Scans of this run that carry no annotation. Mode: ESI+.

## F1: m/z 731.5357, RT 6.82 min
89.0592   4.77
133.0860   6.93
177.1113   1.77
255.2326   100.00
256.2360   19.12
257.2390   2.58
507.2794   1.89
713.5063   7.05
714.5090   2.71
731.5355   15.27

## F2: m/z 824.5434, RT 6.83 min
255.2317   2.01
256.2363   2.53
595.3301   2.73
820.5937   3.07
824.5455   100.00

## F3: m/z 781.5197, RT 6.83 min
551.3047   1.02
779.5140   100.00
781.5215   10.69

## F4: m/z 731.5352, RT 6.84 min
89.0592   5.12
133.0856   6.54
177.1120   3.40
255.2325   100.00
256.2364   17.88
257.2396   1.90
507.2791   2.72
713.5058   10.35
714.5098   3.71
731.5361   32.59

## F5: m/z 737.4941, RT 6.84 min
507.2775   1.17
735.4875   100.00
737.4949   10.39

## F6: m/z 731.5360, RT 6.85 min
89.0594   4.87
133.0855   6.87
177.1132   3.11
255.2324   100.00
256.2360   16.65
257.2391   1.30
507.2767   1.59
713.5041   6.49
714.5082   2.15
731.5353   19.34

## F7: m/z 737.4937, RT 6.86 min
507.2778   1.04
735.4871   100.00
737.4960   10.14

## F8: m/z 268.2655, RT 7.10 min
86.0974   6.99
110.1036   8.03
149.1297   5.96
191.1538   7.25
226.2339   6.48
247.2287   7.25
266.1362   4.40
268.2642   100.00

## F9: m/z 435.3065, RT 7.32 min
98.9843   100.00
99.9853   7.71
116.9940   22.25
155.0072   8.61
177.0931   7.71
177.1277   8.31
267.1841   8.61
376.2900   13.35
433.2575   9.20
435.3126   57.28

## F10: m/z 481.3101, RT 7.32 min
87.0434   3.76
89.0609   18.27
133.0867   25.05
177.1121   18.01
221.1155   3.89
239.2352   4.43
283.2624   100.00
284.2663   15.66
285.2697   3.67
481.3087   80.66

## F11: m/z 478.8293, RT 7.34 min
83.0868   6.56
89.0597   14.95
98.9828   3.83
133.0850   21.30
144.0753   3.61
177.1125   4.57
221.1427   5.75
283.2626   100.00
284.2673   19.53
470.3129   5.60

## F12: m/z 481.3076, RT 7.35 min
89.0585   4.73
133.0865   8.94
155.0989   2.01
177.1103   2.59
199.1689   1.74
239.2357   2.60
283.2636   31.08
284.2688   5.82
479.3336   3.01
481.3079   100.00

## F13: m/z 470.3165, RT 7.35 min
81.9723   4.09
89.0595   3.37
133.0864   3.45
166.0885   6.98
177.1090   4.17
239.2405   8.26
240.2415   4.17
283.2639   100.00
284.2678   16.92
470.3189   11.22

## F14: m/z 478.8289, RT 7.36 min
89.0591   11.93
133.0874   9.41
144.0809   4.56
155.0955   5.97
177.1145   7.65
239.2379   9.61
265.1733   4.21
283.2641   100.00
284.2657   14.66
470.3233   6.18

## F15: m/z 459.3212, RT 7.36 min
85.1011   8.20
89.0585   13.43
133.0873   15.58
165.0893   4.82
177.1122   7.28
178.1160   4.61
283.2650   100.00
284.2637   29.91
457.3331   6.97
457.3885   16.09

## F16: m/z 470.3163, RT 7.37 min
89.0595   16.65
95.0869   6.97
123.1179   5.94
133.0884   5.81
239.2392   8.64
283.2260   6.32
283.2622   100.00
284.2601   18.19
377.2186   5.94
468.3364   6.32

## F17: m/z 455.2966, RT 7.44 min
111.1207   7.89
128.1068   6.87
144.0831   7.64
200.0135   6.87
201.0123   5.85
395.7295   11.19
397.2752   5.60
438.3538   8.14
453.3102   5.60
455.2986   100.00

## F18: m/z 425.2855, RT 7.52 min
165.0926   13.83
166.0565   5.90
177.0905   6.12
247.1859   7.26
283.2625   5.44
329.2863   7.03
354.3255   6.57
380.3824   8.39
423.3589   11.11
425.2912   100.00

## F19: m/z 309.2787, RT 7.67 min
80.9484   9.88
97.1025   5.10
110.1067   8.92
123.1157   6.69
138.0887   6.37
149.1285   7.64
228.0792   6.37
270.2812   9.55
309.2814   100.00

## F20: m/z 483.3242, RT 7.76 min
76.0802   6.36
152.1598   6.19
194.1164   8.59
207.1245   7.73
209.1454   7.90
224.1213   10.14
269.2412   5.67
313.2719   5.67
481.3531   100.00
483.3261   80.91

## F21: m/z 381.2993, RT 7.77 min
123.1188   13.50
132.1007   10.35
161.1393   11.49
169.0903   9.77
171.1331   9.20
243.2096   7.76
338.3402   22.41
379.1738   9.48
379.2795   12.07
381.3020   100.00

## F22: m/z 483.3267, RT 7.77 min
97.1031   5.96
108.0476   6.12
144.0988   5.15
198.2259   5.64
309.2804   6.28
320.2933   5.64
333.2495   5.15
469.7058   5.31
481.3488   100.00
481.4363   7.09

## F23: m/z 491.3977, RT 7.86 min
89.0592   28.61
97.0982   11.84
147.0816   13.16
172.0964   11.51
199.1679   17.76
243.1431   13.16
297.2801   100.00
311.2925   68.41
337.2892   11.51
489.3207   29.93

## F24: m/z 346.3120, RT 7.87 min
84.0821   11.59
95.0858   7.29
112.0766   13.90
121.1115   13.57
138.0938   9.94
208.2213   11.59
262.2250   12.25
278.2456   10.60
305.2697   12.59
346.3144   100.00

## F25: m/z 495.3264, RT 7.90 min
80.0557   2.36
89.0596   18.38
124.0816   4.25
133.0847   25.05
177.1123   6.50
221.1407   4.97
311.2949   100.00
312.2965   20.95
313.3033   4.30
495.3254   98.34

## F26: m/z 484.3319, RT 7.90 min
87.0432   5.97
89.0568   10.09
109.0996   4.99
133.0858   6.29
267.2748   13.34
311.2957   100.00
312.2961   32.76
481.3487   8.35
482.2795   5.53
482.3912   7.05

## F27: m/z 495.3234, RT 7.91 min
88.0458   1.51
89.0591   7.06
124.0826   1.49
133.0857   11.16
155.0974   1.34
177.1122   3.04
222.1477   1.75
311.2943   42.19
312.2977   6.65
495.3246   100.00

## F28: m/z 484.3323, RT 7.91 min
89.0609   11.40
95.0830   7.31
117.0894   5.27
166.0903   4.29
177.1127   4.43
210.1172   7.87
267.2752   5.70
311.2944   100.00
312.2998   25.73
351.7070   4.22

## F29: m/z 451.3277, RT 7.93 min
89.0589   21.07
98.9866   4.97
133.0836   24.50
177.1174   9.94
183.1782   5.44
184.1776   4.97
311.2617   6.15
311.2964   100.00
312.3005   13.61
313.2946   5.21

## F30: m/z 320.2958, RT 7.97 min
86.0857   5.22
95.0478   6.19
107.0819   6.00
165.1669   4.84
169.0986   5.22
171.1431   6.57
219.0856   4.84
235.2053   6.00
318.3011   6.19
320.2970   100.00

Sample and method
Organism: Homo sapiens
Mass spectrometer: maXis impact HD
Sample: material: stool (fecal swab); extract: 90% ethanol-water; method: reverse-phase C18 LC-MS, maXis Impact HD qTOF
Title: American Gut Phase 1 - Metabolomics
Keywords: human, stool, fecal, metabolome
